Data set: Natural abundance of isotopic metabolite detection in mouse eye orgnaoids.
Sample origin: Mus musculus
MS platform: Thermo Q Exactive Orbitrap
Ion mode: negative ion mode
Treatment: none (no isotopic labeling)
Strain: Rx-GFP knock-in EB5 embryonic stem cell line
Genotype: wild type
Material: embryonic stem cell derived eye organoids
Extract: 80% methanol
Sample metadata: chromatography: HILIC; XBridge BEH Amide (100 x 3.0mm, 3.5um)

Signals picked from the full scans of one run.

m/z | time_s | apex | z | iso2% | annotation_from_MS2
447.134 | 206 | 4.7e6 | 1 | - |
171.139 | 206 | 2.7e6 | 1 | - |
171.012 | 210 | 4.9e6 | 1 | 4 |
248.080 | 210 | 1.3e6 | 2 | - |
155.108 | 211 | 1.4e6 | 1 | - |
157.123 | 213 | 7.4e6 | 1 | - |
221.082 | 213 | 3.3e6 | 1 | - | C12H13O4-
141.017 | 215 | 4.1e6 | - | - |
159.056 | 216 | 2.2e6 | 1 | - | C9H7N2O-
143.108 | 220 | 2.7e6 | 1 | - |
188.952 | 221 | 7.1e7 | 1 | 67 | C7H3Cl2O2-
353.049 | 221 | 3.1e7 | 1 | 4 |
192.946 | 221 | 7.6e6 | 1 | - |
61.988 | 221 | 4.9e6 | - | - |
253.144 | 221 | 4.5e6 | 1 | - |
120.996 | 221 | 3.2e6 | - | - |
361.206 | 221 | 3.0e6 | 1 | - |
172.040 | 221 | 1.0e6 | - | - |
129.056 | 223 | 1.1e8 | 1 | 1 |
135.045 | 223 | 8.8e6 | 1 | - | C8H7O2-
92.035 | 223 | 6.8e6 | - | - |
348.276 | 223 | 3.9e6 | 1 | - |
115.040 | 223 | 3.8e6 | 1 | - |
144.962 | 223 | 3.1e6 | - | - |
241.073 | 223 | 2.5e6 | - | - |
146.959 | 223 | 2.3e6 | - | - |
90.028 | 223 | 1.8e6 | - | - |
164.035 | 223 | 1.2e6 | - | - |
95.026 | 231 | 1.1e6 | - | - |
126.905 | 233 | 1.7e7 | - | - |
92.035 | 233 | 8.0e6 | - | - |
61.988 | 233 | 7.4e6 | - | - |
61.988 | 243 | 7.9e6 | - | - |
92.035 | 245 | 9.9e6 | - | - |
88.041 | 247 | 4.3e6 | 1 | 2 |
101.061 | 247 | 3.1e6 | - | - |
95.026 | 247 | 1.5e6 | - | - |
135.045 | 247 | 1.3e6 | - | - |
61.018 | 248 | 1.1e6 | - | - |
114.056 | 250 | 3.8e6 | - | - |
116.072 | 252 | 8.6e6 | 1 | - |
61.988 | 252 | 7.1e6 | - | - |
106.041 | 252 | 1.8e6 | 1 | - |
89.025 | 254 | 8.8e7 | 1 | 1 |
92.035 | 254 | 1.1e7 | - | - |
105.038 | 254 | 2.6e6 | - | - |
61.018 | 262 | 1.1e6 | - | - |
89.025 | 267 | 7.6e7 | - | - |
88.041 | 267 | 4.3e6 | 1 | 2 |
101.061 | 267 | 3.5e6 | 1 | - |
61.988 | 269 | 6.2e6 | - | - |
80.917 | 269 | 1.5e6 | - | - |
89.025 | 272 | 7.6e7 | - | - |
92.035 | 275 | 8.5e6 | - | - |
65.014 | 275 | 1.7e6 | - | - |
88.041 | 277 | 3.1e6 | - | - |
78.919 | 279 | 1.8e6 | - | - |
92.035 | 281 | 9.5e6 | - | - |
106.041 | 284 | 1.8e6 | - | - |
78.919 | 287 | 2.7e6 | - | - |
80.917 | 287 | 2.5e6 | - | - |
92.035 | 289 | 8.8e6 | - | - |
168.067 | 291 | 2.8e7 | 1 | - | pyridoxine, C8H11NO3 [M-H]-
150.056 | 291 | 2.1e6 | 1 | - | C8H8NO2-
61.988 | 292 | 2.7e6 | - | - |
92.035 | 294 | 7.9e6 | - | - |
80.917 | 294 | 3.4e6 | - | - |
78.919 | 297 | 3.9e6 | - | - |
111.020 | 297 | 1.1e6 | 1 | - |
169.070 | 300 | 5.3e6 | - | - |
90.028 | 300 | 2.3e6 | 1 | 7 |
106.041 | 302 | 3.7e6 | 1 | 3 |
89.025 | 304 | 7.0e7 | 1 | - |
87.009 | 304 | 4.4e6 | - | - |
112.052 | 305 | 6.2e6 | 1 | - | C4H6N3O-
141.017 | 305 | 4.7e6 | 1 | - |
88.041 | 305 | 3.6e6 | - | - |
156.991 | 305 | 1.2e6 | 1 | 7 |
60.017 | 307 | 2.0e6 | - | - |
61.018 | 310 | 1.3e6 | - | - |
168.067 | 312 | 7.2e7 | 1 | - | pyridoxine, C8H11NO3 [M-H]-
80.917 | 312 | 4.5e6 | - | - |
87.009 | 312 | 4.4e6 | 1 | - |
78.919 | 312 | 4.3e6 | - | - |
115.040 | 314 | 2.5e6 | 1 | - | C5H7O3-
247.993 | 314 | 1.5e6 | 1 | 93 |
166.051 | 314 | 1.5e6 | 1 | 5 |
89.025 | 315 | 6.2e7 | 1 | - |
150.056 | 315 | 5.9e6 | 1 | - | C8H8NO2-
135.045 | 315 | 1.9e6 | - | - |
121.029 | 315 | 1.4e6 | - | - |
105.038 | 322 | 2.0e6 | - | - |
65.014 | 322 | 1.9e6 | - | - |
88.041 | 323 | 3.2e6 | - | - |
78.919 | 325 | 4.0e6 | - | - |
106.041 | 325 | 2.2e6 | - | - |
166.082 | 325 | 1.0e6 | - | - |
89.025 | 327 | 6.0e7 | - | - |
80.917 | 328 | 4.2e6 | - | - |
87.009 | 328 | 3.8e6 | - | - |
